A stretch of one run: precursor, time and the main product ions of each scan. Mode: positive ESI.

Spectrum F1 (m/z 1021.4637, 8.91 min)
Ion m/z	Abundance %
89.0605	51
119.0531	69
133.0859	100
147.0471	69
159.1017	27
163.0780	64
177.1133	44
207.1048	100
239.0943	27
251.1303	48

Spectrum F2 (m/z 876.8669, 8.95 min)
Ion m/z	Abundance %
89.0597	49
119.0523	75
133.0857	67
147.0468	54
163.0789	43
177.1110	44
189.0938	31
207.1049	100
221.1381	32
873.6005	37

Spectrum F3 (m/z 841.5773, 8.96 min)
Ion m/z	Abundance %
87.0444	100
203.1285	26
233.1778	27
255.1545	24
261.1700	33
283.2432	28
359.2090	23
839.5673	42
839.6517	62
841.5829	79

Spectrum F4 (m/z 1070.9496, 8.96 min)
Ion m/z	Abundance %
89.0607	20
119.0532	18
133.0857	45
147.0477	28
177.1132	19
189.0943	19
207.1039	27
251.1300	15
1069.4456	53
1070.9452	100

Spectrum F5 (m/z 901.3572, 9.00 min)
Ion m/z	Abundance %
89.0596	5
119.0519	14
133.0859	12
147.0476	15
163.0794	8
177.1114	7
207.1046	13
251.1294	6
899.6823	5
901.3564	100

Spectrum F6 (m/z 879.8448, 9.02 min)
Ion m/z	Abundance %
119.0533	16
133.0861	14
147.0464	14
163.0789	11
207.1048	10
239.0948	10
251.1306	9
309.2773	12
878.3425	80
879.8432	100

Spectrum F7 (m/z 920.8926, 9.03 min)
Ion m/z	Abundance %
89.0605	55
119.0526	100
133.0854	84
147.0463	78
163.0780	68
167.0573	34
177.1112	34
191.0713	25
207.1060	81
251.1290	32

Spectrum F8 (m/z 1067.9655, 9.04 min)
Ion m/z	Abundance %
89.0616	38
119.0531	69
133.0861	99
145.0693	33
147.0483	89
163.0797	47
177.1115	77
207.1047	100
239.0971	49
251.1324	34

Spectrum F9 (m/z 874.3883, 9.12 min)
Ion m/z	Abundance %
119.0527	90
133.0856	95
147.0473	98
163.0781	65
177.1129	42
207.1040	86
251.1307	55
871.8222	70
872.3264	100
872.8237	55

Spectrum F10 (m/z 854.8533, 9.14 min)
Ion m/z	Abundance %
89.0617	42
119.0525	69
133.0866	58
147.0464	71
163.0785	78
177.1092	52
207.1039	100
251.1315	56
283.2627	59
852.7006	52

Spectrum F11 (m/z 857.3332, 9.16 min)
Ion m/z	Abundance %
89.0589	7
119.0530	11
133.0884	10
147.0476	12
163.0786	14
177.1145	7
207.1040	12
854.0290	9
855.5969	11
857.3340	100

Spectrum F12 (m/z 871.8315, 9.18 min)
Ion m/z	Abundance %
89.0613	38
119.0522	75
133.0862	70
147.0482	80
163.0787	69
177.1124	52
207.1048	88
251.1319	39
869.6298	44
871.8269	100

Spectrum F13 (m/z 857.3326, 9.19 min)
Ion m/z	Abundance %
119.0524	15
133.0874	6
147.0478	21
163.0791	7
167.0536	5
177.1115	5
207.1030	8
251.1319	7
855.6052	6
857.3303	100

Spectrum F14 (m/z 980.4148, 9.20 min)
Ion m/z	Abundance %
89.0597	39
119.0527	78
133.0872	81
147.0479	100
163.0783	53
177.1122	49
189.0930	41
191.0738	34
207.1053	64
251.1310	45

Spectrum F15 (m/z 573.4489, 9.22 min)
Ion m/z	Abundance %
261.1464	100
262.1510	29
275.1598	14
289.1760	25
317.2041	8
411.3066	12
411.3616	50
412.3690	23
571.4179	17
573.4437	52

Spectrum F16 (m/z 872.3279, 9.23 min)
Ion m/z	Abundance %
89.0602	36
119.0523	73
133.0859	82
147.0475	61
163.0790	65
167.0560	28
177.1125	27
207.1048	57
251.1287	37
872.3240	100

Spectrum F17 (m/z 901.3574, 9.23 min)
Ion m/z	Abundance %
87.0455	23
119.0534	21
147.0459	25
163.0777	20
167.0543	19
207.1057	20
897.6865	27
898.6836	22
899.6904	44
901.3586	100

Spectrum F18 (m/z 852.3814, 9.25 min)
Ion m/z	Abundance %
89.0604	49
119.0531	100
133.0872	95
147.0477	95
163.0795	62
177.1119	67
207.1037	85
239.0965	52
849.8135	65
850.3151	63

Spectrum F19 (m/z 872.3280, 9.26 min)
Ion m/z	Abundance %
89.0616	17
119.0531	31
133.0865	46
145.0679	14
147.0478	28
163.0790	35
177.1139	18
207.1053	29
869.6461	16
872.3256	100

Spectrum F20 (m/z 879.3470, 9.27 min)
Ion m/z	Abundance %
89.0611	14
119.0532	12
133.0859	15
147.0470	8
163.0788	9
167.0553	6
177.1121	10
207.1052	14
221.1387	7
879.3464	100

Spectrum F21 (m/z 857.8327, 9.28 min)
Ion m/z	Abundance %
119.0527	9
133.0869	9
147.0478	7
163.0800	6
167.0564	6
177.1142	6
207.1038	11
855.6229	8
856.3314	80
857.8320	100

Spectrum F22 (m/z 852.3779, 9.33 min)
Ion m/z	Abundance %
89.0599	59
119.0525	55
133.0857	100
147.0473	67
163.0786	56
177.1125	35
207.1033	50
849.8118	38
850.3105	43
850.8121	35

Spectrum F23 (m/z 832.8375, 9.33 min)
Ion m/z	Abundance %
89.0604	58
119.0525	41
133.0858	100
147.0475	39
177.1128	63
207.1063	44
221.1374	39
283.1740	64
299.0611	48
309.2795	41

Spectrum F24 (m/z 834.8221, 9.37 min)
Ion m/z	Abundance %
89.0609	13
119.0529	13
133.0859	28
163.0777	12
167.0574	7
177.1128	27
207.1039	13
221.0855	7
251.1297	8
834.8177	100

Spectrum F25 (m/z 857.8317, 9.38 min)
Ion m/z	Abundance %
119.0526	12
133.0861	21
147.0494	7
163.0792	10
207.1062	7
239.0922	6
251.1321	6
854.3632	7
854.6992	5
857.8309	100

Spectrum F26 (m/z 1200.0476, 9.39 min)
Ion m/z	Abundance %
89.0612	33
119.0531	36
133.0871	100
147.0466	31
163.0793	75
177.1123	42
189.0917	32
207.1049	70
251.1304	74
1200.0487	29

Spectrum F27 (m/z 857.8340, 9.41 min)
Ion m/z	Abundance %
119.0517	10
133.0852	12
147.0477	12
167.0552	10
177.1141	8
207.1057	11
251.1302	9
855.6202	9
856.3329	82
857.8337	100

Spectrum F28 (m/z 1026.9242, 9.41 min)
Ion m/z	Abundance %
89.0620	15
133.0859	60
147.0472	25
163.0772	21
167.0561	12
207.1040	30
208.1037	13
239.0961	12
1025.4224	70
1026.9208	100

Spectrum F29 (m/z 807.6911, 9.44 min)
Ion m/z	Abundance %
89.0604	42
119.0522	51
133.0852	97
147.0471	50
177.1111	100
207.1042	51
221.1368	49
283.1738	43
299.0615	51
805.5736	34

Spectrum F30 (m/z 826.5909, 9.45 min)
Ion m/z	Abundance %
133.0841	37
177.1109	29
823.3495	40
823.6858	72
824.0178	100
824.3530	80
824.6190	29
824.6875	83
825.0182	46
826.5896	30

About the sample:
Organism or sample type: Homo sapiens
Acquired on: maXis
Extract: methanol 100%
Clinical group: transplant recipients, chronic illness
Method: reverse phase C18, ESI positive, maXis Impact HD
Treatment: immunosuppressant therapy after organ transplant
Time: lab visit
Material: face skin swab
Side: Right
Dataset: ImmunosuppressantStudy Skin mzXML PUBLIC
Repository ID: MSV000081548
